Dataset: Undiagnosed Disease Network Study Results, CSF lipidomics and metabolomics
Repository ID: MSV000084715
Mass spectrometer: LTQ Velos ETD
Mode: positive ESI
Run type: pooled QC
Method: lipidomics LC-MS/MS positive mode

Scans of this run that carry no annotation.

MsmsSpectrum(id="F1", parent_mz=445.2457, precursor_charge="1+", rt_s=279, mass_to_charge=np.array([107.119, 159.145, 190.153, 195.183, 205.104, 221.103, 234.203, 235.138, 249.277, 255.184, 309.086, 327.238, 333.386, 341.119, 351.349, 355.152, 357.284, 363.029, 381.938, 385.024, 389.194, 404.193, 408.501, 413.122, 419.953, 427.333, 428.257, 429.043]), h=np.array([60, 65, 147, 218, 99, 84, 64, 81, 148, 102, 244, 90, 45, 146, 53, 70, 45, 109, 137, 198, 394, 117, 50, 184, 94, 614, 343, 999]))

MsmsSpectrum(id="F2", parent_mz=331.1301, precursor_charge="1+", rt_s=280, mass_to_charge=np.array([83.118, 101.117, 175.018, 181.039, 227.038, 231.042, 275.011, 313.247]), h=np.array([94, 44, 744, 60, 97, 416, 999, 109]))

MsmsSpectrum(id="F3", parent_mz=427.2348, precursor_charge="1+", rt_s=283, mass_to_charge=np.array([129.138, 149.156, 185.098, 203.147, 215.095, 253.302, 269.124, 287.152, 297.207, 315.238, 341.989, 343.232, 347.391, 353.130, 367.194, 367.992, 369.133, 371.100, 380.346, 381.234, 385.122, 386.033, 391.182, 392.056, 393.237, 409.286, 410.382, 418.684]), h=np.array([62, 53, 501, 241, 57, 65, 592, 239, 237, 999, 96, 53, 75, 57, 278, 84, 218, 71, 59, 113, 60, 166, 107, 68, 52, 837, 671, 73]))

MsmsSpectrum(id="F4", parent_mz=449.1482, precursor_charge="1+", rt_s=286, mass_to_charge=np.array([260.992, 337.024, 354.191, 393.086, 449.148]), h=np.array([319, 542, 68, 999, 419]))

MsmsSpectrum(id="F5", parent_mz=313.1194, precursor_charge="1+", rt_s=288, mass_to_charge=np.array([83.078, 138.089, 139.105, 175.029, 227.055, 257.038, 295.280]), h=np.array([583, 302, 49, 268, 77, 999, 90]))

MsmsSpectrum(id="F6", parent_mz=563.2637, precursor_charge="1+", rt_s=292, mass_to_charge=np.array([373.377, 433.211, 443.312, 451.141, 465.332, 478.245, 503.075, 505.095, 506.190, 507.176, 520.260, 521.212, 526.882, 544.527, 545.245, 546.298]), h=np.array([42, 42, 54, 185, 57, 41, 145, 154, 50, 999, 42, 49, 97, 92, 268, 93]))

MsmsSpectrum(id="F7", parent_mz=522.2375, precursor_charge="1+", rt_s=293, mass_to_charge=np.array([211.149, 303.215, 422.109, 449.095, 462.185, 463.104, 464.222, 466.144, 469.527, 503.513, 504.337, 505.269, 516.214]), h=np.array([44, 68, 42, 999, 47, 67, 115, 100, 600, 47, 202, 390, 470]))

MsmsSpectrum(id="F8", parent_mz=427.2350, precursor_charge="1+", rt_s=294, mass_to_charge=np.array([111.113, 141.141, 181.178, 185.157, 191.145, 203.190, 209.162, 269.218, 275.281, 277.249, 285.080, 287.349, 297.101, 315.323, 338.844, 342.132, 345.051, 367.040, 368.337, 369.438, 385.255, 386.159, 391.043, 391.672, 401.839, 409.438, 410.469, 418.821]), h=np.array([113, 60, 98, 556, 105, 111, 50, 293, 62, 64, 67, 47, 129, 999, 120, 82, 87, 73, 89, 129, 110, 130, 65, 47, 66, 673, 669, 931]))

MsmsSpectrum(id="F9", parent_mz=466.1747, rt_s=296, mass_to_charge=np.array([104.085, 184.045, 448.462, 449.179]), h=np.array([51, 294, 606, 999]))

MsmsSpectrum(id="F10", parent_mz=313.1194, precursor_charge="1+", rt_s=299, mass_to_charge=np.array([83.084, 175.058, 227.166, 253.119, 257.074, 267.298, 271.240, 295.088]), h=np.array([598, 287, 56, 80, 999, 50, 72, 359]))

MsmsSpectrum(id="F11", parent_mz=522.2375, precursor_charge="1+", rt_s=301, mass_to_charge=np.array([449.139, 463.219, 466.211, 469.441, 503.997, 505.140, 516.291]), h=np.array([999, 41, 108, 47, 75, 378, 44]))

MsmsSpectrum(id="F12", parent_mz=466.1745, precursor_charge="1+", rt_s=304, mass_to_charge=np.array([104.075, 184.056, 448.483, 449.165]), h=np.array([54, 110, 561, 999]))

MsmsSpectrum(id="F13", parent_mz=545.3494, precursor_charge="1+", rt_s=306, mass_to_charge=np.array([485.090, 486.229, 487.298, 488.134, 489.195, 509.294, 527.307, 528.168, 536.638]), h=np.array([177, 53, 87, 48, 999, 47, 124, 122, 75]))

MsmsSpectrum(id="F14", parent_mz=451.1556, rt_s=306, mass_to_charge=np.array([165.031, 231.078, 260.993, 261.996, 262.997, 331.131, 339.039, 369.183, 377.092, 387.194, 394.090, 395.101, 433.154, 451.162]), h=np.array([106, 50, 98, 57, 68, 673, 100, 59, 286, 576, 86, 999, 506, 857]))

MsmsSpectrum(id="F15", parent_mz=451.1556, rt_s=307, mass_to_charge=np.array([331.151, 387.202, 393.152, 394.199, 395.095, 433.103]), h=np.array([42, 540, 148, 656, 999, 468]))

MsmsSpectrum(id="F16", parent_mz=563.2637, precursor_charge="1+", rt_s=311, mass_to_charge=np.array([443.475, 503.301, 505.294, 507.203, 545.260]), h=np.array([43, 65, 44, 999, 100]))

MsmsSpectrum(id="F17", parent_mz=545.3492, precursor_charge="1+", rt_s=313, mass_to_charge=np.array([165.200, 211.012, 245.142, 258.184, 298.820, 342.930, 345.162, 346.088, 367.174, 372.428, 387.878, 416.268, 433.001, 442.184, 474.989, 484.888, 487.002, 489.266, 495.486, 501.320, 503.236, 507.869, 509.271, 513.500, 516.781, 527.534, 528.316, 536.595]), h=np.array([362, 120, 157, 162, 173, 334, 132, 259, 191, 380, 188, 187, 141, 515, 131, 736, 755, 563, 461, 329, 509, 369, 182, 400, 518, 690, 999, 579]))

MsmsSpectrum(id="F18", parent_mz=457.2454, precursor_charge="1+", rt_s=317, mass_to_charge=np.array([156.178, 325.034, 337.259, 357.136, 369.219, 372.207, 372.857, 375.086, 379.242, 385.160, 393.240, 397.221, 399.268, 411.310, 413.434, 415.274, 421.132, 424.718, 425.365, 429.700, 436.944, 439.289, 440.240]), h=np.array([999, 42, 48, 65, 57, 68, 42, 43, 45, 54, 61, 293, 137, 57, 130, 121, 95, 45, 42, 44, 50, 469, 50]))

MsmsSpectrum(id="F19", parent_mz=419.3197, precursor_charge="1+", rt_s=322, mass_to_charge=np.array([133.084, 162.111, 163.117, 190.084, 191.090, 192.096, 209.122, 373.315]), h=np.array([42, 219, 464, 59, 889, 999, 681, 80]))

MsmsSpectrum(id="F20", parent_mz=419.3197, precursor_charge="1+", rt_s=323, mass_to_charge=np.array([163.158, 191.125, 192.136, 208.242, 209.128, 372.364, 373.346, 400.375, 401.352]), h=np.array([53, 136, 131, 117, 999, 72, 99, 160, 267]))

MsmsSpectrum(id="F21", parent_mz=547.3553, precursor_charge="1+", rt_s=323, mass_to_charge=np.array([371.221, 425.360, 456.130, 457.305, 458.424, 465.251, 473.238, 475.179, 484.524, 487.175, 488.273, 489.212, 491.177, 498.921, 503.099, 508.870, 511.236, 528.354, 529.354, 530.337, 538.066, 538.948, 540.826]), h=np.array([60, 69, 42, 92, 111, 68, 44, 47, 58, 711, 86, 100, 99, 152, 89, 43, 51, 52, 992, 999, 200, 48, 94]))

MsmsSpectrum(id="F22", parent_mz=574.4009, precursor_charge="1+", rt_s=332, mass_to_charge=np.array([309.118, 417.261, 469.470, 471.139, 481.315, 488.247, 489.235, 497.374, 502.386, 503.229, 510.291, 511.322, 514.319, 515.112, 516.206, 517.385, 530.518, 531.306, 538.590, 539.317, 544.895, 556.258, 557.314, 565.872]), h=np.array([42, 62, 46, 119, 141, 94, 84, 140, 109, 43, 40, 42, 131, 71, 112, 49, 56, 40, 59, 48, 66, 433, 999, 77]))

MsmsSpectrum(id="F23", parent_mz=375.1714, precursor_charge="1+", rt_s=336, mass_to_charge=np.array([263.047, 319.109, 375.172]), h=np.array([463, 999, 619]))

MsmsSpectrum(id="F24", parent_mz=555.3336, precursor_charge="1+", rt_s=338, mass_to_charge=np.array([345.115, 373.121, 375.329, 415.298, 449.164, 455.141, 457.125, 473.107, 483.259, 485.728, 487.394, 488.911, 492.310, 495.094, 496.266, 497.311, 499.190, 509.169, 511.076, 512.430, 513.290, 519.309, 532.935, 535.005, 536.671, 537.339, 538.323, 547.064]), h=np.array([167, 162, 150, 163, 321, 141, 153, 173, 162, 132, 461, 238, 341, 777, 282, 576, 281, 329, 256, 209, 193, 267, 202, 419, 372, 999, 656, 569]))

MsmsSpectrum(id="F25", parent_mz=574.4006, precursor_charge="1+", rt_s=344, mass_to_charge=np.array([291.296, 318.195, 337.202, 413.305, 432.247, 435.318, 442.488, 448.420, 458.222, 470.928, 486.775, 488.299, 489.321, 496.303, 497.294, 499.489, 501.717, 502.454, 503.417, 513.426, 514.381, 515.127, 516.294, 517.274, 530.428, 556.299, 557.449, 565.524]), h=np.array([53, 58, 46, 56, 182, 58, 57, 55, 54, 46, 69, 366, 91, 61, 277, 58, 52, 82, 48, 86, 49, 69, 153, 72, 45, 999, 981, 69]))

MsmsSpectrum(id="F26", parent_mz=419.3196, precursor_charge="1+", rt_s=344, mass_to_charge=np.array([133.084, 162.111, 163.117, 190.083, 191.090, 192.096, 209.122, 372.309, 373.315]), h=np.array([42, 224, 451, 59, 866, 999, 676, 40, 82]))

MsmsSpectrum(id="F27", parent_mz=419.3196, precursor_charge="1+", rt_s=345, mass_to_charge=np.array([163.140, 191.120, 192.116, 208.248, 209.114, 372.319, 373.307, 400.349, 401.321]), h=np.array([59, 149, 143, 129, 999, 70, 101, 165, 269]))

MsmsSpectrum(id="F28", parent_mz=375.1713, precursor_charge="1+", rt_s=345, mass_to_charge=np.array([263.047, 319.109, 375.172]), h=np.array([461, 999, 615]))

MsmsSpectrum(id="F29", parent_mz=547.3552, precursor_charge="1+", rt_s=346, mass_to_charge=np.array([475.024, 487.275, 529.331, 530.368, 538.151, 538.824]), h=np.array([56, 58, 100, 86, 999, 168]))

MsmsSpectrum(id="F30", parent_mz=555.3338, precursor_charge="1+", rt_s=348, mass_to_charge=np.array([173.041, 186.108, 186.973, 229.140, 265.155, 310.133, 326.062, 355.138, 415.135, 417.148, 454.483, 457.306, 467.461, 469.208, 479.208, 487.293, 495.326, 496.523, 497.225, 498.285, 499.236, 507.738, 522.411, 536.718, 537.547, 538.446, 546.604, 555.328]), h=np.array([64, 95, 74, 76, 102, 61, 61, 119, 175, 76, 113, 90, 112, 60, 62, 384, 168, 62, 111, 101, 139, 164, 74, 138, 370, 87, 266, 999]))

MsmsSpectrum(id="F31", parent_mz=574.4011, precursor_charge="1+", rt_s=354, mass_to_charge=np.array([214.161, 218.052, 229.734, 309.335, 352.345, 416.304, 438.338, 439.916, 483.500, 484.403, 485.298, 487.281, 488.284, 497.443, 502.364, 514.303, 515.345, 525.337, 529.355, 535.956, 538.307, 539.314, 544.393, 555.506, 556.399, 557.408, 565.280, 566.002]), h=np.array([119, 71, 85, 61, 58, 56, 85, 76, 67, 50, 92, 164, 356, 430, 157, 131, 126, 62, 100, 53, 65, 66, 90, 179, 999, 520, 263, 183]))

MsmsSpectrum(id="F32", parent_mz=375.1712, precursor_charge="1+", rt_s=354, mass_to_charge=np.array([263.047, 319.109, 375.172]), h=np.array([465, 999, 622]))

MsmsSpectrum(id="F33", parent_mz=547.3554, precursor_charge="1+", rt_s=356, mass_to_charge=np.array([384.306, 475.208, 487.251, 488.291, 529.336, 530.374, 538.200, 538.896]), h=np.array([40, 153, 229, 90, 282, 307, 999, 226]))

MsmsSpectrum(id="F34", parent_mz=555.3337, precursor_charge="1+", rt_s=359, mass_to_charge=np.array([288.971, 351.425, 371.321, 372.256, 377.243, 395.414, 398.457, 443.375, 470.962, 486.447, 487.347, 495.206, 497.316, 499.370, 508.773, 511.018, 513.193, 519.454, 523.361, 525.334, 526.342, 536.420, 537.386, 538.428, 541.396, 546.376, 547.151, 547.960]), h=np.array([110, 96, 99, 174, 286, 157, 112, 155, 215, 137, 689, 512, 454, 628, 112, 116, 398, 233, 213, 135, 352, 202, 999, 493, 123, 132, 902, 161]))

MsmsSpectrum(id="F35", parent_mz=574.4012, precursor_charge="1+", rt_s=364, mass_to_charge=np.array([221.156, 243.205, 437.352, 459.417, 472.887, 481.150, 481.846, 487.467, 488.320, 497.487, 539.531, 554.554, 556.451, 557.400, 565.279]), h=np.array([61, 42, 43, 50, 89, 999, 280, 211, 467, 81, 61, 57, 69, 73, 77]))

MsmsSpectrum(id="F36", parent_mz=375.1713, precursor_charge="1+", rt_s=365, mass_to_charge=np.array([263.047, 319.109, 375.172]), h=np.array([721, 999, 412]))

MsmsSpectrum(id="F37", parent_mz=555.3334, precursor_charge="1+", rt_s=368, mass_to_charge=np.array([241.150, 343.304, 391.210, 482.681, 488.261, 489.044, 537.086, 548.533]), h=np.array([42, 40, 52, 65, 999, 58, 127, 73]))

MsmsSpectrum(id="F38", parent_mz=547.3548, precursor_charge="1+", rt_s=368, mass_to_charge=np.array([257.098, 320.150, 431.396, 475.951, 479.257, 487.330, 488.410, 491.232, 528.425, 529.277, 530.385, 538.223, 538.939, 540.244]), h=np.array([53, 46, 60, 46, 61, 999, 190, 96, 46, 386, 316, 171, 89, 45]))

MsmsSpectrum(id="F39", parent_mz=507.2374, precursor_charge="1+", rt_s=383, mass_to_charge=np.array([329.185, 391.387, 400.057, 400.742, 414.867, 447.110, 449.226, 465.235, 471.530, 488.737, 489.372, 490.332, 498.870]), h=np.array([41, 49, 370, 65, 165, 248, 133, 52, 53, 110, 117, 130, 999]))

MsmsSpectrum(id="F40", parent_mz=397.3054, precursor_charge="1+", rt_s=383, mass_to_charge=np.array([179.221, 213.051, 253.134, 256.839, 265.193, 271.106, 272.090, 285.113, 290.121, 291.254, 304.781, 309.335, 313.008, 321.160, 323.126, 325.270, 337.090, 338.136, 339.135, 341.174, 351.125, 353.082, 355.143, 361.246, 365.032, 366.962, 379.196, 379.879]), h=np.array([71, 82, 111, 102, 66, 474, 68, 103, 256, 141, 93, 100, 67, 235, 87, 149, 710, 103, 237, 217, 105, 156, 146, 342, 92, 161, 999, 102]))

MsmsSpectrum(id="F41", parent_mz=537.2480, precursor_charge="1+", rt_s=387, mass_to_charge=np.array([208.998, 211.080, 267.233, 282.191, 327.154, 331.026, 371.205, 373.209, 407.399, 433.356, 439.079, 443.353, 452.219, 467.276, 476.325, 477.172, 478.568, 479.302, 481.024, 493.246, 501.209, 504.174, 505.361, 519.170, 520.089, 526.735, 528.192, 529.142]), h=np.array([54, 96, 67, 93, 138, 79, 97, 54, 63, 248, 100, 62, 66, 67, 69, 484, 243, 999, 73, 60, 183, 126, 59, 643, 730, 59, 969, 88]))

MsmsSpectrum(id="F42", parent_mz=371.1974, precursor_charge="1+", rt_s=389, mass_to_charge=np.array([83.061, 101.086, 159.018, 165.020, 211.079, 215.057, 315.189, 355.079, 371.201]), h=np.array([70, 46, 486, 95, 85, 999, 64, 280, 231]))

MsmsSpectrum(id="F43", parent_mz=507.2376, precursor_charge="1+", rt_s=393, mass_to_charge=np.array([250.222, 306.319, 343.071, 347.355, 349.267, 369.349, 375.339, 385.253, 409.069, 414.871, 423.419, 425.204, 435.295, 447.244, 448.248, 449.209, 469.166, 471.336, 477.134, 489.318, 490.389, 498.887]), h=np.array([41, 56, 55, 74, 46, 117, 75, 42, 43, 58, 48, 43, 61, 485, 74, 430, 68, 133, 108, 346, 193, 999]))

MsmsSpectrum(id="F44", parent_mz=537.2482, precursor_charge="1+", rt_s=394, mass_to_charge=np.array([281.195, 327.315, 431.166, 433.442, 477.021, 479.197, 501.286, 504.263, 518.684, 519.453, 520.141, 528.389]), h=np.array([42, 129, 53, 135, 70, 999, 48, 42, 44, 207, 134, 157]))

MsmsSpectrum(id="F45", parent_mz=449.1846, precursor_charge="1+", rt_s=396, mass_to_charge=np.array([129.015, 130.994, 146.921, 148.093, 192.147, 209.082, 210.096, 211.073, 242.982, 337.254, 369.347, 392.096, 393.152, 402.372, 417.107, 429.331, 430.513, 431.505, 432.526]), h=np.array([240, 302, 86, 91, 81, 155, 192, 52, 798, 62, 66, 56, 181, 43, 263, 52, 461, 999, 199]))

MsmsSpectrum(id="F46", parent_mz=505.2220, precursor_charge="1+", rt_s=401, mass_to_charge=np.array([404.775, 445.102, 449.058, 461.445, 469.326, 486.748, 487.452, 488.337]), h=np.array([58, 120, 56, 41, 42, 151, 463, 999]))

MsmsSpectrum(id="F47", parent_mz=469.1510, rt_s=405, mass_to_charge=np.array([283.273, 329.265, 375.158, 409.236, 410.192, 412.971, 427.206, 433.286, 450.455, 451.376, 452.379]), h=np.array([48, 70, 83, 213, 67, 53, 70, 72, 178, 999, 318]))

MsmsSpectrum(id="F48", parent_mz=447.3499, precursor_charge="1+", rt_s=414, mass_to_charge=np.array([129.071, 131.035, 148.099, 163.144, 191.128, 192.094, 193.133, 209.123, 210.109, 401.393, 402.421, 428.386, 429.461, 431.529]), h=np.array([367, 435, 98, 51, 151, 185, 45, 730, 289, 98, 77, 87, 334, 999]))

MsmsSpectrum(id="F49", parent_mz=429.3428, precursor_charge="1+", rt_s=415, mass_to_charge=np.array([138.080, 163.150, 191.139, 270.198, 331.122, 341.147, 369.195, 371.185, 373.200, 393.314, 401.415, 410.411, 411.293]), h=np.array([74, 86, 113, 176, 43, 66, 118, 999, 76, 56, 444, 92, 305]))

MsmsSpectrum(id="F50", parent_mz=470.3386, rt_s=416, mass_to_charge=np.array([133.086, 170.065, 232.111, 329.172, 453.513, 470.339]), h=np.array([15, 50, 50, 18, 65, 999]))

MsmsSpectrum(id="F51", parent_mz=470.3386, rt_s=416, mass_to_charge=np.array([170.038, 232.173, 362.230, 370.755, 410.307, 451.439, 452.471, 453.460, 461.854]), h=np.array([48, 76, 92, 554, 55, 118, 275, 999, 86]))
